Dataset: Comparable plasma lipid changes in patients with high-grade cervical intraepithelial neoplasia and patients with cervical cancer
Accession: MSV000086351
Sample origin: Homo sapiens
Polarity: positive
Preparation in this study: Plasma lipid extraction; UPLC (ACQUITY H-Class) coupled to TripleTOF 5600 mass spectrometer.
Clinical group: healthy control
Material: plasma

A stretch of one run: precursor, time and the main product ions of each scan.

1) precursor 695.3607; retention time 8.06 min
mass	relative abundance
59.063	94
633.771	30
635.878	30
651.215	30
651.294	30
651.695	30
695.360	999

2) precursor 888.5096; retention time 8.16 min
mass	relative abundance
783.571	86
803.535	56
830.568	114
888.507	999

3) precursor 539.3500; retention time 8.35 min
mass	relative abundance
59.060	34
284.039	68
481.286	106
495.292	68
522.128	68
539.346	999
539.352	815

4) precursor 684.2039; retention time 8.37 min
mass	relative abundance
265.164	51
341.014	101
355.078	157
684.202	999
684.210	948

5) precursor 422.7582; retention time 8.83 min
mass	relative abundance
295.191	107
367.182	318
367.192	494
367.209	107
368.184	73
422.759	999
422.764	895

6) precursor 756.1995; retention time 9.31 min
mass	relative abundance
184.070	999

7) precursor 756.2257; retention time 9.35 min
mass	relative abundance
184.066	500
184.076	999

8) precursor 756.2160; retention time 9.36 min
mass	relative abundance
184.068	500
712.283	500
729.589	500
730.608	500
731.567	500
732.508	500
734.513	500
738.424	500
752.558	999

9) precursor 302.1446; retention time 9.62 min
mass	relative abundance
60.081	41
71.090	41
219.067	41
225.184	41
227.173	41
231.127	41
235.207	41
240.989	41
242.964	41
243.187	41
285.234	82
302.140	665
302.145	999

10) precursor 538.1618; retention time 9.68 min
mass	relative abundance
221.083	35
281.054	69
282.047	69
283.047	142
505.113	142
521.134	142
521.153	142
521.592	35
529.895	35
538.155	933
538.169	999

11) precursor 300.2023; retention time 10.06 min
mass	relative abundance
133.089	103
177.110	211
247.243	103
283.167	525
283.171	999
283.176	896
283.181	737
283.228	103
284.821	51
285.265	51
296.192	51
300.203	525

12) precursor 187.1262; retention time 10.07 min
mass	relative abundance
83.084	89
88.021	89
104.996	89
145.094	89
169.969	138
187.125	999

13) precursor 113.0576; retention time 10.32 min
mass	relative abundance
57.036	141
69.035	141
70.066	281
84.077	141
85.078	141
95.058	141
113.056	999
113.060	999

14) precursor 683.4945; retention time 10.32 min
mass	relative abundance
610.381	88
665.441	88
665.747	93
666.425	274
666.436	274
666.444	999
666.451	866
666.465	818
666.473	681
666.484	407
683.486	495
683.494	362

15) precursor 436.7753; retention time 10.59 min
mass	relative abundance
59.065	51
367.185	366
367.193	633
367.199	211
367.207	211
368.198	103
436.771	999

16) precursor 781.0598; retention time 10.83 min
mass	relative abundance
758.193	84
760.541	171
760.560	564
760.572	606
760.584	999
760.595	519
760.615	130
781.056	639
781.067	385

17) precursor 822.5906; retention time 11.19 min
mass	relative abundance
764.604	143
808.589	143
810.579	476
810.587	574
810.599	712
810.607	620
810.623	333
811.581	190
812.592	143
822.578	906
822.590	999
822.603	721

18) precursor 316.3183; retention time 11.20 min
mass	relative abundance
59.061	54
256.961	109
299.279	445
299.289	445
299.294	500
301.093	54
316.317	999
316.322	668

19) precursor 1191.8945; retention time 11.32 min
mass	relative abundance
786.570	165
786.609	218
787.612	218
788.596	106
808.579	218
809.604	218
1191.882	999
1191.896	941

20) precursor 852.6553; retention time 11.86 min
mass	relative abundance
794.575	378
794.591	652
794.603	762
794.615	815
852.643	720
852.660	999

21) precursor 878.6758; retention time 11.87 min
mass	relative abundance
820.580	382
820.600	487
820.608	617
820.620	999
820.629	641
820.645	419
878.664	817
878.677	657

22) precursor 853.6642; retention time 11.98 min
mass	relative abundance
795.582	661
795.606	712
795.614	620
795.622	999
795.634	237
853.657	908
853.669	803

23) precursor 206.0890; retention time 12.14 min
mass	relative abundance
57.076	54
146.910	109
146.919	168
149.019	331
149.023	445
149.028	331
150.023	445
150.026	999
150.032	554
206.086	386
206.090	223

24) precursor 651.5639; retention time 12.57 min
mass	relative abundance
58.904	43
59.057	43
59.062	178
59.066	178
59.073	87
547.766	43
563.891	43
587.837	43
590.110	43
590.151	43
591.780	43
651.565	999

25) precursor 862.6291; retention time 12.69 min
mass	relative abundance
184.068	35
785.671	70
862.623	697
862.635	999

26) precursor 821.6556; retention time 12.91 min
mass	relative abundance
763.591	509
763.603	881
763.611	509
763.623	322
821.645	999
821.665	718

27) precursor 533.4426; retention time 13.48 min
mass	relative abundance
329.217	109
330.218	168
330.223	168
516.393	386
516.409	777
516.415	831
516.435	554
533.439	722
533.445	999

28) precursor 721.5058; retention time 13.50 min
mass	relative abundance
59.060	64
677.830	64
678.125	64
690.406	64
721.502	999
721.514	922

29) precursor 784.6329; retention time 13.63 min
mass	relative abundance
60.070	27
766.614	53
784.624	999
784.635	417

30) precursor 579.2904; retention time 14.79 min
mass	relative abundance
301.134	798
301.144	999
301.151	299
579.290	548

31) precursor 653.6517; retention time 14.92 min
mass	relative abundance
635.618	366
635.628	525
635.635	577
635.643	633
635.650	474
635.660	474
635.668	314
653.643	999
653.654	737

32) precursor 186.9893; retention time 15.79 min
mass	relative abundance
88.021	152
104.996	152
127.955	250
127.965	152
145.096	250
169.959	348
169.963	500
169.967	999
169.974	299
186.988	401

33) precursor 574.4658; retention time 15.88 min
mass	relative abundance
59.055	42
59.062	174
557.417	85
574.461	999
574.474	703

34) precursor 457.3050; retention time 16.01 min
mass	relative abundance
59.060	178
59.066	178
88.115	178
173.029	178
399.174	178
440.262	178
457.307	999

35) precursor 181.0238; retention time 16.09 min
mass	relative abundance
122.967	319
122.972	371
122.976	268
139.990	268
139.993	319
139.996	371
140.001	371
163.995	268
181.023	628
181.027	999

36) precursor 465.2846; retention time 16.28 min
mass	relative abundance
181.019	126
301.144	126
383.215	82
405.207	82
448.111	167
465.279	375
465.285	624
465.291	999

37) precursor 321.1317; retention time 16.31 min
mass	relative abundance
59.070	33
104.996	67
263.006	67
321.131	999
321.136	484

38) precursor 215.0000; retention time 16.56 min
mass	relative abundance
59.064	621
84.085	244
127.088	122
131.084	244
157.027	378
173.092	244
173.123	378
214.997	999

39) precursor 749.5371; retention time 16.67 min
mass	relative abundance
749.291	112
749.384	225
749.403	191
749.415	225
749.446	191
749.484	157
749.500	270
749.508	382
749.523	999
749.535	920
749.550	415
749.562	382
749.585	191
749.643	112
749.728	112

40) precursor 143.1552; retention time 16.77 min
mass	relative abundance
55.055	41
84.082	126
101.108	249
102.090	82
143.153	999
143.159	501

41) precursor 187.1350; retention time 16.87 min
mass	relative abundance
83.086	168
88.027	109
104.990	168
104.996	386
127.955	223
145.092	109
145.097	277
169.961	386
169.965	999
169.972	445

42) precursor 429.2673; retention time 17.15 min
mass	relative abundance
59.063	233
59.070	233
371.164	150
429.268	999

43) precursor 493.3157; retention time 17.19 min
mass	relative abundance
102.127	93
179.023	93
435.113	93
435.254	383
435.263	999
435.269	476
435.275	574
493.310	331

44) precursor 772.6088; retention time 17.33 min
mass	relative abundance
728.953	89
772.605	687
772.613	999

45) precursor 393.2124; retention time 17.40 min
mass	relative abundance
59.063	92
149.026	142
151.030	142
318.153	92
393.209	999
393.215	953

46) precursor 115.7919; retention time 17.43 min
mass	relative abundance
72.085	54
74.099	999

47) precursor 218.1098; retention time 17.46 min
mass	relative abundance
98.972	138
98.975	226
98.979	138
158.007	409
158.011	999
158.014	635
159.010	182
159.019	138
218.110	271

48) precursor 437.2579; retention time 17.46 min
mass	relative abundance
139.994	108
181.016	108
181.023	167
377.122	108
377.187	108
377.212	167
378.135	108
379.201	108
437.255	999
437.264	718

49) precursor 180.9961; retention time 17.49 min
mass	relative abundance
122.965	621
122.971	865
122.974	621
122.979	500
139.994	999
139.999	999
163.995	621
180.995	865

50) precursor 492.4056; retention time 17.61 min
mass	relative abundance
59.065	128
102.127	628
102.133	397
492.400	884
492.413	999

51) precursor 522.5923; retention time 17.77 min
mass	relative abundance
464.292	784
464.298	999
464.310	569
522.586	676
522.596	676
